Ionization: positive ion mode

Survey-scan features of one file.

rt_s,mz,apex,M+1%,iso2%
285,321.072,1.9e2,-,-
285,655.206,8.6e1,-,-
286,479.127,6.1e2,25,8
286,801.246,6.3e1,-,-
290,147.050,9.6e1,-,-
290,1602.446,9.1e1,-,-
291,802.236,5.7e3,24,5
291,823.221,7.1e1,-,-
291,854.154,6.7e1,-,-
291,177.063,6.7e1,-,-
291,741.211,9.3e2,33,14
291,742.214,4.0e2,33,-
291,332.097,9.2e1,-,-
291,177.059,8.2e1,-,-
291,855.151,8.1e1,-,-
292,493.145,5.0e2,27,-
292,331.089,4.9e2,-,-
292,1571.448,7.7e1,-,-
292,772.227,3.9e3,26,6
293,825.146,9.0e1,36,34
293,824.146,6.9e1,-,-
294,655.196,3.8e2,34,-
296,207.075,7.9e1,-,-
297,579.182,4.3e2,-,-
298,182.200,8.7e1,-,-
299,182.197,7.1e1,-,-
299,700.192,8.9e1,-,-
301,671.203,6.8e1,51,-
301,565.164,6.7e1,-,-
301,510.240,6.5e1,-,-
302,639.200,2.8e3,32,9
302,209.161,1.1e2,-,-
302,569.326,8.2e1,67,-
303,609.191,9.4e2,31,9
305,141.965,8.1e1,-,-
305,577.164,9.7e2,32,9
306,625.188,5.9e2,26,6
307,741.218,1.4e2,-,-
307,317.038,1.2e2,-,-
307,552.272,1.1e2,-,-
308,595.178,3.2e2,30,-
308,787.220,1.5e2,34,-
308,772.218,1.4e2,36,-
308,191.153,1.0e2,-,-
308,133.107,6.7e1,-,-
308,803.241,6.0e1,-,-
309,771.221,3.2e2,48,15
309,801.232,3.1e2,-,-
310,639.202,1.4e2,-,-
310,141.964,8.3e1,-,-
312,433.122,4.7e2,24,7
314,353.096,3.5e2,-,-
314,550.261,6.3e1,-,-
315,859.204,9.9e2,40,13
316,829.198,7.7e1,-,-
317,985.276,2.4e3,47,16
317,494.140,1.8e3,-,-
317,495.152,4.3e2,22,-
317,1038.186,1.2e2,65,33
317,331.092,9.8e1,-,-
318,492.135,1.4e2,-,-
319,955.266,3.6e2,45,-
319,757.211,6.0e1,-,-
319,463.129,1.6e3,26,7
319,214.183,5.7e2,-,-
319,215.194,1.0e2,-,-
320,846.219,6.0e1,-,-
324,520.241,7.4e1,-,-
328,659.212,1.8e2,39,9
328,491.129,6.3e1,26,-
330,831.247,3.6e2,51,-
330,493.145,4.0e2,29,-
330,158.966,6.3e1,-,-
331,771.222,1.0e2,40,-
331,719.227,3.0e2,-,-
331,515.162,9.7e1,28,-
331,714.219,8.1e1,-,-
332,689.218,9.7e2,37,11
332,719.234,2.7e2,42,-
333,801.242,1.8e2,-,-
334,801.234,1.9e2,-,-
338,659.206,3.1e2,39,12
338,719.232,1.4e2,33,-
339,493.147,6.3e1,-,-
340,801.232,2.9e2,50,14
341,741.216,7.1e1,-,-
342,689.218,1.2e3,33,11
342,690.220,3.7e2,34,-
342,579.151,8.7e1,-,-
345,771.229,1.5e2,45,-
347,158.968,6.4e1,-,-
351,113.969,6.4e1,-,-
360,158.968,7.2e1,-,-
362,699.199,1.1e2,49,-
364,659.215,6.9e1,41,-
367,689.223,1.4e2,41,-
375,689.230,7.3e1,-,-
376,287.065,1.0e2,-,-
378,430.136,6.1e1,-,-
378,481.328,7.4e1,-,-
